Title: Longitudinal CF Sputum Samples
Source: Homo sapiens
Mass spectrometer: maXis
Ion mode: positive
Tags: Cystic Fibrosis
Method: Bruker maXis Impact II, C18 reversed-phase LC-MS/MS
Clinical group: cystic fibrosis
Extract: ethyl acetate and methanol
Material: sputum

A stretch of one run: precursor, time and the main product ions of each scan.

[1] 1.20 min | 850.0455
-----
130.088   57
135.001   45
402.243   47
669.741   46
728.681   50
808.003   999
808.080   129
808.997   120
809.988   67
836.970   50
-----

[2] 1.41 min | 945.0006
-----
164.921   543
557.754   549
711.881   549
716.868   524
781.867   765
862.131   537
872.250   549
874.424   518
942.353   524
945.004   999
-----

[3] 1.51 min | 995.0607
-----
597.515   111
627.239   70
706.444   70
713.038   64
766.115   94
769.599   78
922.006   999
923.024   237
923.987   69
925.036   73
-----

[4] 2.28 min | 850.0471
-----
463.759   53
516.837   42
598.832   43
626.524   65
641.921   46
674.752   45
808.006   999
809.011   291
810.017   84
850.044   140
-----

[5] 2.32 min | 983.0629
-----
668.815   89
688.969   58
821.466   62
845.498   81
862.817   64
870.428   95
922.014   999
923.013   234
943.994   172
945.250   56
-----

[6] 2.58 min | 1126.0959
-----
188.068   393
205.097   999
206.098   111
682.656   55
844.052   62
922.012   169
922.079   50
923.064   49
943.999   56
1080.024   50
-----

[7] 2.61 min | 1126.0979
-----
188.067   848
189.070   163
205.097   999
206.099   66
416.178   65
749.290   70
922.009   441
923.008   175
972.808   84
1123.870   81
-----

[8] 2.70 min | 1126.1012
-----
146.062   65
159.089   36
188.070   832
189.069   70
205.097   999
206.100   218
639.363   28
786.766   35
922.015   388
923.005   68
-----

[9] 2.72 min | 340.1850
-----
84.080   192
86.094   169
110.070   999
136.076   430
145.065   183
228.111   194
249.133   168
273.132   213
274.137   237
311.180   183
-----

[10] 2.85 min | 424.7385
-----
110.072   322
120.081   999
129.065   203
130.054   203
147.114   226
166.090   233
201.122   205
215.136   271
375.205   396
424.739   240
-----

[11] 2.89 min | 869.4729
-----
500.279   105
535.237   113
568.342   105
623.270   88
626.315   107
628.325   172
629.339   97
698.287   97
867.394   150
869.470   999
-----

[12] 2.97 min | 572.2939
-----
86.095   96
203.099   95
229.153   999
230.156   106
231.095   96
245.077   256
328.223   83
343.154   78
344.179   103
570.290   114
-----

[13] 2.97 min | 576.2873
-----
110.071   128
129.103   69
147.113   60
229.152   63
234.144   65
320.173   103
321.176   87
348.165   381
349.170   60
576.287   999
-----

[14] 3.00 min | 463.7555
-----
110.074   140
120.082   231
129.104   164
187.107   122
201.122   144
215.140   999
216.141   106
243.132   135
263.142   134
265.155   112
-----

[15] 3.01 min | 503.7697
-----
129.100   783
173.125   381
215.135   492
229.116   336
229.156   778
243.134   568
263.137   999
313.186   357
501.274   651
503.775   928
-----

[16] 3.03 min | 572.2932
-----
215.139   115
229.153   999
230.158   85
243.135   46
245.075   115
343.163   47
344.148   76
457.242   49
458.239   46
572.300   56
-----

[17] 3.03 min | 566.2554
-----
129.100   566
181.060   543
199.075   442
216.097   821
226.083   488
239.115   447
243.109   439
244.092   999
306.143   791
384.151   518
-----

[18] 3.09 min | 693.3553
-----
136.076   199
155.081   148
201.122   143
256.129   196
278.151   121
321.152   184
355.198   295
373.207   999
374.209   174
435.190   365
-----

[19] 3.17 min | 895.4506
-----
203.103   42
369.170   57
413.231   63
414.241   45
483.217   109
676.330   66
693.354   367
694.358   97
892.452   46
895.451   999
-----

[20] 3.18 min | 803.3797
-----
355.196   225
415.254   666
424.220   429
472.278   264
555.204   403
650.273   262
668.286   733
669.293   324
686.292   494
803.375   999
-----

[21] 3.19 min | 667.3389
-----
129.102   106
201.121   97
229.116   97
230.113   999
231.122   95
278.154   102
297.154   411
325.150   300
392.181   90
438.235   99
-----

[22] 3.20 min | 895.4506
-----
229.151   139
230.116   87
323.170   89
329.157   89
652.327   137
676.313   87
693.352   318
892.415   134
893.439   100
895.450   999
-----

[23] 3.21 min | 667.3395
-----
129.102   137
213.087   97
215.138   154
229.153   88
230.114   999
231.115   169
297.154   489
325.151   263
326.152   79
438.232   76
-----

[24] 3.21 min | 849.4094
-----
213.085   31
229.153   48
348.164   104
484.235   39
502.250   126
503.248   68
560.247   43
661.290   48
808.000   114
849.410   999
-----

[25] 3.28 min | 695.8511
-----
215.138   440
216.097   313
244.093   809
271.180   257
357.176   999
358.179   278
613.331   260
674.354   244
674.855   249
695.851   964
-----

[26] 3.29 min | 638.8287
-----
213.160   999
215.140   755
229.156   720
382.210   894
400.215   533
414.232   987
636.330   737
636.370   599
637.316   584
638.821   632
-----

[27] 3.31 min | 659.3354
-----
86.097   277
129.102   377
201.122   299
215.139   315
227.104   372
229.154   388
230.076   999
298.140   325
299.168   326
459.243   308
-----

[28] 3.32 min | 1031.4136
-----
229.154   403
448.200   304
572.282   250
699.250   733
700.253   312
798.313   999
799.318   370
885.354   255
1028.526   243
1031.412   301
-----

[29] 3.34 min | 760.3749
-----
215.138   167
229.118   200
273.152   421
405.179   200
415.254   418
454.226   183
611.258   272
629.271   216
743.344   274
760.369   999
-----

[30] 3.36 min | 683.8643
-----
229.153   78
230.115   107
467.262   106
468.268   55
470.298   233
472.232   68
566.331   91
674.372   103
681.369   60
683.864   999
-----

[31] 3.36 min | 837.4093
-----
229.153   190
230.115   180
458.196   163
515.245   332
614.352   245
623.275   164
794.409   261
820.389   213
821.381   166
837.410   999
-----

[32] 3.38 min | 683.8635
-----
215.143   225
229.155   792
286.176   246
467.259   451
470.298   563
472.239   229
566.321   225
681.314   197
682.318   243
683.863   999
-----

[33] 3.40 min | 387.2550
-----
86.097   999
120.081   467
129.101   807
157.104   341
173.127   497
201.122   468
215.144   422
253.167   350
263.138   515
287.216   383
-----

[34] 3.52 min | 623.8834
-----
156.077   445
201.123   353
229.152   310
232.125   293
233.162   563
358.158   363
390.201   319
621.322   615
622.034   319
623.885   999
-----

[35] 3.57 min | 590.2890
-----
136.075   695
182.082   770
193.096   243
215.138   315
229.115   235
229.152   338
239.104   999
293.111   362
421.220   345
439.230   634
-----

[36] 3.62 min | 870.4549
-----
398.169   392
497.234   217
622.280   142
628.329   999
629.331   313
640.290   230
641.293   97
739.359   292
740.363   110
870.458   829
-----

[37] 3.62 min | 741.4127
-----
136.076   216
217.116   141
229.120   137
229.154   172
326.168   139
398.168   229
511.245   233
610.321   217
611.317   156
741.411   999
-----

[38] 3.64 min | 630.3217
-----
136.074   780
229.152   999
265.118   691
281.146   637
401.167   659
428.245   542
472.240   732
490.248   754
500.233   786
628.341   641
-----

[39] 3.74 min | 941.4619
-----
211.143   185
374.208   138
411.261   150
503.250   273
531.208   177
703.368   130
741.344   999
742.347   490
743.346   87
941.462   490
-----

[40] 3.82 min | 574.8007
-----
86.097   190
120.080   234
166.085   460
185.094   222
215.137   326
279.168   196
363.691   259
406.237   334
502.773   999
503.273   500
-----

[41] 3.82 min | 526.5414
-----
116.071   659
120.081   999
129.101   521
143.120   703
161.091   501
189.085   893
201.123   839
215.133   677
229.155   780
300.154   516
-----

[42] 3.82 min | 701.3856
-----
215.139   110
271.139   120
359.168   88
472.252   140
490.264   135
698.391   77
698.840   78
699.335   106
699.379   89
701.385   999
-----

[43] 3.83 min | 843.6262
-----
215.135   96
242.148   60
263.138   107
293.109   65
455.246   81
584.230   88
841.405   84
841.471   90
841.902   65
843.624   999
-----

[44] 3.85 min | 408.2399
-----
120.081   563
129.102   578
183.149   337
242.185   235
254.159   599
263.139   472
326.171   999
367.239   267
373.239   238
401.231   305
-----

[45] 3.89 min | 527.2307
-----
104.054   941
120.080   835
157.133   999
185.129   525
221.094   413
229.153   951
258.113   378
263.101   601
263.138   412
300.156   939
-----

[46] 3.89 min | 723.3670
-----
185.163   956
213.160   679
215.137   322
229.154   763
316.114   396
471.197   426
542.233   654
720.392   533
721.372   377
723.368   999
-----

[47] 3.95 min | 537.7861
-----
120.080   66
173.128   84
201.122   999
202.125   141
229.118   255
229.155   78
263.138   270
264.141   77
297.154   67
528.783   178
-----

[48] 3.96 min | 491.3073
-----
86.095   191
120.080   158
201.121   183
203.139   433
229.118   152
256.127   192
263.139   999
284.122   571
468.364   386
486.254   222
-----

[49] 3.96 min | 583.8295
-----
189.121   317
200.102   345
228.131   322
229.153   999
324.144   679
453.245   470
526.300   455
581.326   628
581.663   380
581.998   326
-----

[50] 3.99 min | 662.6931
-----
145.097   437
173.092   373
215.136   519
229.152   211
299.169   322
362.204   180
446.237   263
604.999   185
660.374   359
662.693   999
-----

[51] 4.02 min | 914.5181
-----
215.136   230
229.151   84
427.259   74
473.243   76
487.313   81
670.335   90
783.420   124
912.405   104
912.501   406
914.514   999
-----

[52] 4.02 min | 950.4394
-----
215.140   320
473.237   999
474.241   742
729.393   264
843.123   354
843.379   807
843.632   697
843.885   797
844.129   708
948.488   291
-----

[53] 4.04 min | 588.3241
-----
120.081   450
215.138   467
229.116   420
229.152   351
231.096   461
233.164   999
261.160   756
344.182   559
573.331   509
588.319   555
-----

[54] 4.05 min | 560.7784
-----
120.079   273
132.101   245
223.107   865
231.170   252
251.103   515
287.133   224
380.145   999
398.168   675
493.229   225
497.236   339
-----

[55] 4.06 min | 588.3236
-----
120.081   536
215.139   385
227.173   290
229.155   347
231.099   476
233.163   624
261.160   385
344.179   999
457.263   301
588.321   351
-----

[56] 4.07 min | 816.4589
-----
201.123   282
229.152   433
255.149   303
273.175   236
297.156   273
428.245   249
515.300   349
615.334   238
814.382   255
816.457   999
-----

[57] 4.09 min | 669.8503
-----
120.081   585
166.088   345
227.104   341
229.156   351
263.136   999
276.119   256
313.154   573
323.173   265
329.145   311
669.844   424
-----

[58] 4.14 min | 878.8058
-----
229.152   146
279.133   999
458.230   169
557.305   330
558.311   111
835.429   179
836.433   154
872.795   109
873.135   97
875.469   150
-----

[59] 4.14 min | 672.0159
-----
212.139   99
229.156   112
263.137   999
264.140   179
323.171   376
357.175   80
434.720   81
443.248   79
533.305   105
669.622   84
-----

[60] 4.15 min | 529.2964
-----
129.100   560
186.124   439
187.143   476
201.125   389
215.138   999
226.117   517
230.076   859
233.150   803
243.148   433
517.331   534
-----
